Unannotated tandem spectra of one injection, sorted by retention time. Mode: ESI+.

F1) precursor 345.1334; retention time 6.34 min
{"msms": [[67.0548, 31], [69.0341, 31], [95.0496, 55], [109.0651, 41], [137.0598, 51], [143.0857, 37], [145.1013, 29], [147.0805, 46], [157.1010, 34], [159.0805, 38], [163.0758, 34], [169.1013, 37], [171.0801, 34], [175.0754, 70], [185.0606, 34], [185.0960, 72], [187.0752, 48], [189.0918, 40], [197.0956, 37], [197.1329, 29], [203.0704, 53], [211.1114, 62], [213.0911, 73], [225.1271, 63], [227.1063, 28], [235.1122, 30], [239.1068, 38], [241.0851, 35], [253.1221, 100], [255.1382, 42], [271.1326, 50], [281.1174, 65], [299.1275, 82], [301.1422, 35], [327.1220, 53], [345.1335, 78]]}

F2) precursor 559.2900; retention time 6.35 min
{"msms": [[79.0814, 2], [80.0503, 3], [95.0857, 3], [343.1526, 8], [386.1261, 4], [387.1413, 100], [388.1448, 10], [405.1523, 3], [486.2319, 3], [505.1829, 3], [520.6969, 2], [559.2868, 89]]}

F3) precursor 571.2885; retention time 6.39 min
{"msms": [[95.0864, 8], [105.0701, 7], [109.1014, 5], [193.1780, 5], [341.0164, 5], [341.1363, 10], [381.3397, 6], [385.1254, 100], [436.1737, 7], [571.2835, 54]]}

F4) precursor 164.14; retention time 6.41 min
{"msms": [[55.9350, 1], [63.9983, 4], [71.9297, 1], [72.9376, 16], [81.0703, 1], [84.9600, 1], [89.9401, 1], [90.9479, 7], [93.0701, 1], [99.9481, 2], [100.0244, 1], [107.0858, 2], [113.9637, 63], [114.9657, 1], [115.9431, 1], [119.0855, 1], [131.9741, 16], [133.9533, 2], [135.1037, 1], [140.9734, 1], [140.9842, 1], [154.9898, 1], [164.1431, 100]]}

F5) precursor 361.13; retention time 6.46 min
{"msms": [[67.0547, 37], [69.0340, 79], [91.0545, 44], [93.0703, 36], [95.0496, 59], [101.0237, 34], [105.0703, 47], [109.0650, 48], [113.0238, 56], [121.0650, 38], [123.0440, 39], [135.0442, 37], [137.0598, 100], [143.0856, 41], [145.0645, 38], [147.0804, 36], [155.0852, 35], [157.1011, 71], [159.0803, 34], [161.0598, 45], [169.1009, 56], [173.0962, 38], [175.0754, 38], [183.0796, 38], [185.0958, 81], [191.0699, 35], [197.0958, 34], [201.0907, 62], [213.0910, 67], [223.1118, 58], [241.1226, 83], [251.1071, 61], [269.1169, 70], [297.1120, 38], [315.1230, 100], [361.1277, 45]]}

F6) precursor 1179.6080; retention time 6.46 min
{"msms": [[295.1301, 1], [301.1053, 7], [317.1392, 4], [323.1834, 4], [329.1369, 3], [339.1211, 15], [340.1239, 1], [357.1317, 47], [358.1344, 4], [373.1273, 1], [383.1114, 9], [384.1127, 1], [401.1217, 15], [419.1316, 3], [539.2997, 38], [540.3033, 5], [555.2935, 7], [557.3112, 2], [583.2897, 43], [584.2919, 5], [601.3000, 100], [602.3035, 11]]}

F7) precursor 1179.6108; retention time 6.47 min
{"msms": [[141.0160, 1], [147.0416, 1], [301.1054, 9], [302.1088, 2], [313.1399, 1], [317.1388, 5], [318.1415, 1], [321.1097, 1], [323.1840, 5], [329.1370, 2], [339.1212, 17], [340.1246, 5], [357.1317, 57], [358.1353, 12], [373.1259, 1], [383.1111, 12], [384.1140, 2], [401.1218, 18], [402.1250, 4], [419.1326, 4], [539.2996, 38], [540.3033, 18], [555.2943, 8], [556.2987, 3], [557.3093, 1], [583.2894, 46], [584.2926, 21], [601.2999, 100], [602.3033, 47], [603.3066, 4]]}

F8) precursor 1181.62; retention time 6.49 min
{"msms": [[141.0157, 1], [201.1270, 1], [283.0944, 1], [301.1050, 9], [302.1085, 3], [317.1395, 5], [318.1412, 3], [323.1833, 6], [324.1874, 1], [329.1350, 2], [339.1203, 17], [340.1239, 9], [357.1311, 58], [358.1342, 32], [359.1369, 5], [383.1110, 12], [384.1143, 5], [401.1210, 26], [402.1245, 15], [403.1285, 3], [419.1320, 4], [420.1326, 2], [539.2986, 30], [540.3024, 34], [541.3058, 8], [555.2932, 6], [556.2957, 7], [557.3007, 3], [558.3030, 3], [583.2887, 37], [584.2913, 43], [585.2940, 11], [601.2991, 86], [602.3024, 100], [603.3057, 28], [604.3040, 1]]}

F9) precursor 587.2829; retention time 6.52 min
{"msms": [[67.0546, 3], [72.8978, 3], [95.0493, 3], [141.0149, 3], [162.9814, 3], [163.0748, 7], [230.9955, 3], [258.0869, 5], [259.0611, 4], [259.0899, 3], [315.1196, 15], [331.1537, 38], [336.6541, 4], [353.1350, 60], [354.1409, 5], [371.1460, 100], [372.1488, 5], [397.1257, 28], [415.1335, 19], [459.9471, 3], [525.2822, 59], [526.2859, 7], [534.2463, 3], [541.2758, 27], [562.0432, 4], [569.2725, 67], [570.2705, 7], [587.2799, 31]]}

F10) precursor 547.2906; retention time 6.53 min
{"msms": [[71.0861, 48], [81.0705, 51], [91.0547, 52], [93.0703, 68], [95.0496, 59], [95.0859, 52], [105.0700, 44], [109.0651, 98], [121.0649, 45], [123.0441, 51], [123.0807, 96], [125.0596, 53], [135.0805, 61], [137.0595, 71], [151.0757, 54], [169.0858, 49], [175.0753, 51], [175.1119, 50], [177.0547, 78], [191.0702, 51], [191.1061, 90], [199.1119, 48], [201.0547, 48], [207.0640, 63], [215.1068, 49], [219.0647, 46], [223.1120, 86], [225.1271, 52], [237.0911, 47], [241.1219, 52], [251.1064, 100], [253.1223, 55], [255.1008, 57], [269.1169, 86], [279.1016, 47], [297.1125, 63]]}

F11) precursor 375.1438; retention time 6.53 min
{"msms": [[67.0548, 59], [79.0548, 49], [91.0547, 47], [93.0701, 62], [95.0495, 81], [105.0702, 73], [109.0651, 97], [119.0858, 51], [121.0649, 48], [123.0442, 52], [123.0805, 71], [135.0807, 69], [143.0858, 50], [145.0647, 58], [145.1018, 45], [147.0806, 52], [149.0599, 45], [159.0810, 51], [161.0597, 100], [163.0753, 57], [175.0756, 65], [175.1118, 54], [177.0543, 65], [185.0965, 49], [187.0753, 45], [191.0704, 63], [191.1066, 83], [195.1174, 56], [209.0959, 46], [213.0910, 47], [223.1122, 72], [225.1271, 48], [227.1066, 44], [241.1224, 62], [251.1071, 96], [269.1166, 55]]}

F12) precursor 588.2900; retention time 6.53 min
{"msms": [[67.0549, 3], [81.0702, 3], [95.0495, 8], [95.0859, 3], [109.0652, 3], [163.0758, 11], [174.0296, 2], [175.0757, 4], [179.1061, 3], [258.0851, 5], [294.9634, 3], [315.1196, 18], [316.1222, 4], [331.1541, 47], [332.1547, 16], [341.1358, 4], [343.1518, 4], [353.1359, 65], [354.1395, 25], [371.1466, 100], [372.1484, 25], [387.1416, 3], [397.1261, 33], [398.1281, 12], [415.1350, 22], [416.1380, 4], [455.3329, 2], [525.2819, 54], [526.2871, 27], [526.4207, 3], [541.2787, 23], [542.2795, 13], [543.2897, 3], [569.2741, 52], [570.2770, 29], [588.2860, 14]]}

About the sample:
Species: Euphorbiaceae
MS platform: Q-Exactive Plus
Preparation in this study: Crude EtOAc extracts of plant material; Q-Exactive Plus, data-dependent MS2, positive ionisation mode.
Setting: New Caledonia
Extract: ethyl acetate
Method: Q-Exactive Plus, ddMS2, positive mode
Material: plant crude extract
Data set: New Caledonian Euphorbiaceae part1
Repository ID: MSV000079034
